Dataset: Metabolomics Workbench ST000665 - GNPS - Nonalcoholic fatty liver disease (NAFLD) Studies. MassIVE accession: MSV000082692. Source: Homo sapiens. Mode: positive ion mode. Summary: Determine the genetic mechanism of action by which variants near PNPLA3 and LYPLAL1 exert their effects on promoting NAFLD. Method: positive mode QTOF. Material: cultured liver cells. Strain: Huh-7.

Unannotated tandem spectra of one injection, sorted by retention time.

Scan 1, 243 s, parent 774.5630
774.553 100
756.540 31
738.515 2
633.504 3
615.498 10
597.487 1
339.293 1
184.074 19

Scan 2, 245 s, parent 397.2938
397.296 100
380.220 12
379.293 3
303.181 4
285.181 14
285.164 11
277.030 5
272.296 18
262.146 1
256.968 3
243.166 3
173.044 28
167.031 2
155.033 12
150.029 5
149.024 55
123.110 3
121.040 2
121.026 3
101.065 2
95.086 1
71.088 6
59.065 2

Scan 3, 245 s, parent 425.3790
425.376 100
416.790 1
408.337 5
408.232 3
407.796 3
407.373 4
407.351 5
305.234 3
229.196 5
203.191 2
191.175 4
184.073 24
177.162 3
175.154 4
173.132 4
163.146 2
149.129 5
147.114 7
137.133 1
135.115 1
133.110 3
125.000 5
119.087 1
95.085 1
79.053 2
71.083 1
67.055 1
57.071 1

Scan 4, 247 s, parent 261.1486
200.925 4
160.038 14
160.033 6
160.005 25
159.033 9
158.994 22
149.021 28
141.006 33
140.004 30
114.064 11
113.057 3
99.979 37
98.974 100
71.087 4

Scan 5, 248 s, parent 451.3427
451.343 76
60.065 20
59.063 100

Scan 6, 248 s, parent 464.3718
464.366 33
447.372 3
423.329 11
417.326 8
401.274 3
391.285 82
355.073 11
342.021 7
279.157 17
261.152 20
181.050 7
167.033 12
149.022 92
75.073 2
74.098 100
74.060 6
73.080 8
71.091 7

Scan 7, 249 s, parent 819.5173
801.553 18
783.550 5
678.535 2
660.527 5
642.517 3
429.241 100
184.073 5

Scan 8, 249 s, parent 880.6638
490.390 100
391.286 2
100.113 16

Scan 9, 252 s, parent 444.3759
444.376 28
427.420 7
427.341 14
426.373 8
409.333 100
339.292 59
311.256 2
265.254 3
247.243 2
227.219 2
173.117 4
145.086 28
71.052 2

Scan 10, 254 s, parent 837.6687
837.672 12
447.394 100

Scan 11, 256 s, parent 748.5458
748.549 100
746.162 1
730.538 17
607.480 1
589.480 1
185.078 1
184.074 23

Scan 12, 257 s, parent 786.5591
768.549 100
750.517 2
750.489 2
727.439 4
645.493 11
627.500 20
601.513 3
379.217 4
339.290 3
184.073 45

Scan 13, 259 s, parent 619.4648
425.410 6
425.339 19
217.018 4
195.036 100
116.968 9

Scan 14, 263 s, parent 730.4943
730.503 100
728.166 1
712.496 14
670.507 1
670.258 1
589.481 26
574.354 1
571.472 13
451.340 1
339.292 2
311.259 1
297.240 1
251.240 1
184.073 11

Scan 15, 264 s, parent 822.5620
822.556 100
804.553 43
763.472 5
681.511 2
663.498 3
639.490 4
184.073 14

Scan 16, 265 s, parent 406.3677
406.370 100
389.345 7
389.267 9
389.244 8
364.222 14
364.199 14
321.228 6
308.165 19
307.199 6
297.078 10
281.046 6
223.066 14
212.111 9
211.036 2
207.032 23
196.041 7
195.037 17
167.032 5
150.027 1
149.129 1
149.035 4
149.021 13
100.110 2

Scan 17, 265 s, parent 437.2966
420.325 5
402.335 2
396.313 6
395.292 4
392.302 6
385.341 11
378.281 4
377.275 100
377.188 2
316.989 3
280.157 5
256.966 10
195.037 2
184.069 4
167.034 3
149.032 3
149.020 5
100.116 7
59.064 13

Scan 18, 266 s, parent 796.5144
793.990 5
779.545 3
778.528 100
760.488 5
753.453 3
737.470 67
655.492 55
637.482 32
613.472 62
339.290 10
184.073 57

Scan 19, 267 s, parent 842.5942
842.584 100
839.887 1
839.849 1
824.579 17
806.577 2
806.546 2
784.547 1
783.474 1
728.492 1
701.532 2
700.462 1
670.446 1
659.458 1
648.521 1
184.073 12

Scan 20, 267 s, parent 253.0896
253.089 9
195.037 100
152.989 3
134.979 6
116.969 68
114.952 3
88.938 3
59.063 43

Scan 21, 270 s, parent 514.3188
514.321 100
454.305 9
415.219 10
415.205 7
338.342 4
119.085 10
100.112 12

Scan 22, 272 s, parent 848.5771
848.577 100
830.567 62
665.510 1
571.475 3
184.074 15

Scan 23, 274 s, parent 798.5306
780.552 100
657.511 4
639.499 11
184.074 27

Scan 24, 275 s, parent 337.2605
279.098 100
277.015 11
237.074 10
235.009 5
216.949 24
201.047 32
196.042 21
195.033 7
126.097 7
59.062 18

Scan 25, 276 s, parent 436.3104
436.307 100
419.371 1
419.306 6
394.296 10
391.278 3
376.288 55
374.278 4
374.245 1
372.256 2
167.044 1
149.022 6
98.978 2

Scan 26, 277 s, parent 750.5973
732.552 11
732.519 9
609.488 4
413.266 100
413.047 3
412.427 3
360.335 2
339.292 3
338.349 2
325.276 3
311.254 2
301.141 4
186.078 3
185.075 5
184.074 42

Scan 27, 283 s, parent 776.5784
776.578 100
758.567 38
635.516 1
635.465 1
617.514 4
184.073 23

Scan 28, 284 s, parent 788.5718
788.571 100
771.514 1
770.565 38
647.503 13
629.512 2
363.289 1
339.289 1
337.274 3
311.258 1
185.076 1
184.073 19

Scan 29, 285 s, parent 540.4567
523.504 28
523.483 84
523.428 41
523.125 11
494.415 14
480.218 7
480.191 14
425.328 13
397.292 100
378.332 3
376.302 6
346.353 6
346.320 3
327.200 69
313.277 9
310.318 6
310.296 6
283.050 5
283.043 18
282.048 7
271.156 73
270.283 44
257.229 8
251.164 8
207.141 17
207.031 7
195.036 34
191.106 9
177.129 4
177.115 14
165.090 16
133.082 12
121.071 12
116.962 5
100.114 18
89.063 23

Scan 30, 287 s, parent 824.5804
824.575 100
806.568 67
765.502 8
683.520 2
665.510 1
641.510 6
385.273 2
325.273 3
184.073 18
